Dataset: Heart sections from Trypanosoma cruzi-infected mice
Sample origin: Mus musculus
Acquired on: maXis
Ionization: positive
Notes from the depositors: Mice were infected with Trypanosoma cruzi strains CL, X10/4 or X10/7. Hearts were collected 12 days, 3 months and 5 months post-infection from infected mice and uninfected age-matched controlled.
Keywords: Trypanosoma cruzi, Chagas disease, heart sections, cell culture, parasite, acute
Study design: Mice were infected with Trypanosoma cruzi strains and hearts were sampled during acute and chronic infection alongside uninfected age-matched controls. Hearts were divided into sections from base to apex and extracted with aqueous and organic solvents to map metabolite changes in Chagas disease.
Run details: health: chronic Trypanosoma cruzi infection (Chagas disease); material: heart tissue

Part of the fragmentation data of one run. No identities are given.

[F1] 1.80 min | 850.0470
808.005	100
245.939	18
809.000	16
850.060	13
675.967	12
563.971	11
247.930	10
319.942	8
248.923	8
315.932	6
696.018	6
299.937	6
523.903	6
471.966	5

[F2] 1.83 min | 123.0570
123.056	100
80.052	90
96.043	17
78.036	16
117.010	8
115.010	8

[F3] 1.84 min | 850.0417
808.001	100
809.002	19
675.980	16
245.943	9
258.963	9
317.939	9
236.958	7
254.974	7
175.989	7
411.944	6
297.927	6
93.011	6
161.028	6
563.966	6

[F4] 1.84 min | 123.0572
80.052	100
123.056	88
96.045	27
98.052	8
84.961	7
81.054	5

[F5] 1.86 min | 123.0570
80.051	100
123.057	94
78.036	32
96.046	15
81.053	7
80.083	7
106.028	7

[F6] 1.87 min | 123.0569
80.051	100
123.058	86
96.047	33
77.040	7
102.973	6

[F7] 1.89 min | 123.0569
123.057	100
80.051	53
96.046	12
78.036	10
81.052	8
95.061	5

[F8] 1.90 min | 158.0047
97.009	100
106.995	37
125.003	37
78.998	19
100.945	18
130.070	17
108.960	13
153.964	9
95.049	8
129.984	8
115.024	7
99.937	6
141.067	6
105.045	5

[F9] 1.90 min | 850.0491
808.003	100
809.002	28
675.976	20
245.939	17
850.047	16
563.969	14
153.003	10
471.964	10
317.947	9
411.949	9
266.930	9
256.969	9
288.007	8
200.937	8

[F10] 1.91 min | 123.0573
123.056	100
80.052	64
78.035	19
96.046	18
81.057	4

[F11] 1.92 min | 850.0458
808.005	100
245.935	24
675.983	22
809.002	21
299.923	14
339.945	14
563.958	12
227.920	11
254.968	9
359.939	9
790.984	8
95.011	8
655.969	7
850.047	7

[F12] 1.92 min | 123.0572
123.057	100
80.051	73
96.045	26
79.949	9
78.035	4
79.043	3

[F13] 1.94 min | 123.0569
123.057	100
80.051	49
96.048	28
81.055	4
78.039	3

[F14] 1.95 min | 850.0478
808.001	100
245.942	17
675.983	17
655.985	12
247.932	11
431.952	10
809.013	10
246.916	9
243.945	9
318.962	9
299.931	8
317.946	8
583.989	8
153.990	7

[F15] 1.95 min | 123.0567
123.058	100
80.052	78
78.037	15
81.037	7
96.051	6

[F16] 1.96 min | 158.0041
97.010	100
113.025	21
125.003	20
106.993	17
78.999	14
90.949	12
110.034	12
120.988	11
115.016	11
140.048	10
81.017	8
128.066	8
74.956	7
130.064	5

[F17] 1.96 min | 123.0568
123.058	100
80.052	76
96.047	17
106.031	7
79.054	5
78.031	4
79.041	4
117.016	3

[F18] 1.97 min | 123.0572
123.058	100
80.051	59
96.047	14
105.049	11
78.037	9
79.937	4
106.027	4

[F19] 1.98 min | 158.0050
97.011	100
78.999	87
125.005	47
106.993	21
90.950	21
117.949	17
99.009	17
108.000	14
112.077	13
129.982	12
135.999	12
115.006	11
146.964	11
146.013	11

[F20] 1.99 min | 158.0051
97.010	100
79.000	20
124.997	19
131.031	13
130.069	12
107.847	11
142.980	11
80.015	11
108.958	11
140.961	9
87.948	8
112.079	8
98.858	6
114.975	6

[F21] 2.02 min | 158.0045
97.010	100
79.000	69
106.992	31
124.996	27
90.950	26
143.018	22
88.993	16
136.959	15
135.947	12
115.059	10
117.973	10
127.011	10
114.094	9
140.983	8

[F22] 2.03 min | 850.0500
808.003	100
809.002	25
675.985	15
245.935	10
319.930	10
431.955	7
210.920	7
339.943	7
256.972	6
543.946	6
850.038	6
263.945	6
271.938	6
299.926	5

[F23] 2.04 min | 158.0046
97.009	100
106.995	28
116.986	24
79.000	24
117.062	12
115.055	11
113.967	10
125.961	9
111.970	8
134.988	8
90.948	8
128.950	8
118.944	6
125.005	6

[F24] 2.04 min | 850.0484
808.001	100
809.003	21
563.968	16
245.935	15
266.926	10
451.945	10
675.970	9
850.046	9
95.015	9
655.984	8
543.951	8
523.960	8
695.975	7
317.940	6

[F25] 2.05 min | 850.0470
808.004	100
675.990	30
809.002	28
245.939	26
155.000	21
563.982	16
543.966	12
246.925	10
248.920	10
185.948	10
319.952	10
695.990	8
234.968	8
344.927	8

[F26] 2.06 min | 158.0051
97.008	100
78.999	38
125.004	22
130.070	21
125.961	18
115.054	14
154.073	13
111.046	13
74.937	12
153.001	12
142.065	12
106.962	11
120.027	11
106.993	10

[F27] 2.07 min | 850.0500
808.000	100
809.003	17
245.938	12
563.962	11
675.977	9
236.964	7
182.971	7
299.923	6
807.881	5
194.006	5
266.931	5
850.039	5
175.990	5
320.923	4

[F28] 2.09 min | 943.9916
943.989	100
474.269	18
104.108	12
155.081	12
623.818	11
682.736	11
811.254	10
498.501	9
573.415	9
373.966	9
507.877	9
136.062	8
520.937	7
678.987	7

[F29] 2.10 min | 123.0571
123.058	100
80.051	68
78.034	13
81.055	8
96.046	7
105.068	6
108.058	5
80.092	3
105.032	2

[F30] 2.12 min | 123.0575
123.058	100
80.051	70
96.046	33
78.036	21
106.030	7
97.045	6
86.993	4

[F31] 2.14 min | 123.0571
123.057	100
80.050	58
96.047	17
97.010	7
78.035	5
79.000	4
99.007	4

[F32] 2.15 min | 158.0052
97.010	100
125.005	18
78.998	14
130.069	14
114.963	9
84.084	7
146.984	7
152.952	7
84.963	7
103.995	7
143.018	7
123.084	6
78.044	6
149.183	6

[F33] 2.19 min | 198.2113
140.146	100
125.001	35
183.184	22
79.000	19
84.083	17
185.100	16
153.955	15
94.068	15
172.027	15
77.001	14
137.081	13
74.984	13
81.072	13
82.067	13

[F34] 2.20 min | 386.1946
84.082	100
129.104	59
86.062	52
110.073	31
84.048	20
127.087	17
112.091	16
85.084	14
86.099	14
188.060	12
167.096	12
158.095	11
148.059	11
252.075	11

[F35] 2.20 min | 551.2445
86.062	100
84.083	84
129.105	64
127.088	36
84.047	32
171.078	30
143.083	23
186.125	18
155.086	17
82.068	15
141.065	11
185.094	10
115.088	10
145.063	10

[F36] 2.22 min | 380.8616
84.083	100
129.104	44
110.071	25
86.062	18
188.060	17
86.099	16
84.046	14
127.089	14
162.078	12
83.060	10
115.087	9
215.117	8
252.073	8
141.108	8

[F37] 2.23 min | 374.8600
84.083	100
129.104	37
110.073	28
86.099	20
86.063	19
181.060	16
143.083	15
112.087	12
82.069	11
147.114	11
197.104	11
141.067	11
130.052	10
344.762	10

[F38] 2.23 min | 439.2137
84.083	100
86.062	59
110.073	54
84.046	45
129.104	42
86.097	37
127.092	29
171.079	21
143.083	19
112.091	19
125.072	18
167.094	17
95.062	16
294.162	13

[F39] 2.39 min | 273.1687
273.167	100
79.054	26
91.055	21
123.120	20
210.079	20
124.088	20
209.168	20
230.125	18
101.061	18
106.077	18
141.088	18
165.167	18
217.121	18
84.056	16

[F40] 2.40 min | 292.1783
136.065	100
137.047	70
292.181	30
119.041	12
120.084	12
110.038	12
235.101	10
124.082	9
94.041	9
149.097	8
135.119	7
159.063	7
82.037	7
190.154	7

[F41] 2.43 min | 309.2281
85.030	100
136.080	29
79.058	28
111.047	27
122.073	23
162.080	22
104.066	18
124.995	17
189.054	16
275.216	16
110.060	16
95.061	16
144.090	15
97.067	15

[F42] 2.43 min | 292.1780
136.064	100
137.047	89
119.036	29
138.033	16
81.070	15
151.110	15
154.026	15
129.070	14
292.181	14
190.160	13
166.090	12
159.029	12
160.123	12
184.050	12

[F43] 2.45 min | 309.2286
156.079	100
92.051	67
108.045	47
110.063	34
85.030	32
156.014	24
173.059	19
157.082	18
245.107	14
154.064	13
155.070	12
91.059	11
105.072	11
121.105	11

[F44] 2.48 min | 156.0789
156.079	100
82.030	34
141.054	34
111.022	25
113.060	21
99.059	16
124.051	15
142.075	15
80.051	14
98.050	13
140.049	12
110.028	10
92.051	9
108.042	9

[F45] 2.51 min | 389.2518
389.250	100
205.133	30
387.235	28
178.122	16
95.089	10
107.088	8
217.073	7
131.090	7
119.086	6
120.085	6
206.136	6
107.049	6
145.100	6
184.073	6

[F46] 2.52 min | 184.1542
156.140	100
85.067	39
184.155	25
154.117	9
123.086	8
154.094	8
105.049	8
156.083	6
116.974	5
124.089	5
131.973	5
95.050	5
140.109	5
157.142	4

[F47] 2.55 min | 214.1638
79.023	100
81.072	20
95.017	20
191.146	18
77.007	17
117.072	15
128.084	14
105.072	13
109.105	13
85.054	12
95.084	11
119.091	11
122.075	11
99.083	11

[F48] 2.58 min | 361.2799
85.030	100
361.283	11
86.034	10
83.087	8
359.206	5
163.149	5
91.057	4
144.102	4
157.097	3
97.070	3
84.083	3
81.072	3
145.101	3
135.117	3

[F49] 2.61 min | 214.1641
79.023	100
173.138	28
77.008	24
77.043	20
97.033	18
95.016	13
191.148	11
113.080	10
91.052	10
111.083	7
99.045	7
113.047	7
93.039	6
179.081	6

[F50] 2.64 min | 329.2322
131.087	100
91.056	79
81.073	73
79.057	67
105.073	63
93.071	46
123.083	45
95.087	45
275.199	43
97.067	42
133.102	41
107.086	30
177.127	29
105.048	27

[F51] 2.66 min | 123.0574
123.057	100
80.050	58
78.037	27
96.047	8

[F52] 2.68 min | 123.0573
123.058	100
80.051	40
96.047	12
97.064	6
81.070	6
105.075	5
108.061	4

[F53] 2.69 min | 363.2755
171.016	100
153.003	36
121.015	32
155.020	31
137.011	27
363.276	17
251.150	17
172.018	14
156.999	14
175.008	13
91.055	11
97.068	10
138.988	9
93.039	9

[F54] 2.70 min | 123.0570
123.058	100
80.052	51
96.052	18
81.070	8
97.009	4

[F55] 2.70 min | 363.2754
171.014	100
155.021	67
121.014	51
137.011	36
157.001	32
153.006	29
172.014	20
225.135	15
147.089	14
165.004	14
79.023	13
95.085	12
81.071	12
123.082	12

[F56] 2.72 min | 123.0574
80.052	100
123.056	72
81.036	17
96.047	15
79.054	13
105.047	8
121.100	8

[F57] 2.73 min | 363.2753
171.016	100
155.020	30
172.017	20
153.007	18
137.012	17
75.028	11
363.276	11
244.103	9
175.012	8
138.987	8
173.015	8
121.018	7
93.040	6
267.144	6

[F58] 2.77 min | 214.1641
79.023	100
77.007	16
80.026	15
95.020	15
75.027	11
81.071	9
102.040	6
105.037	6
125.023	5
85.065	5
97.013	5
143.082	5
181.122	5
174.139	5

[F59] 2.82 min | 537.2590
123.057	100
119.087	77
107.088	16
135.082	11
80.049	9
120.089	9
415.210	7
86.100	6
124.090	6
101.061	6
124.059	5
103.056	5
121.092	5
125.083	5

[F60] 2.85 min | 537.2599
123.057	100
119.087	87
107.089	21
80.051	16
135.083	14
120.090	12
415.214	11
84.082	10
184.075	9
124.059	9
95.088	7
121.098	6
91.057	6
108.090	6
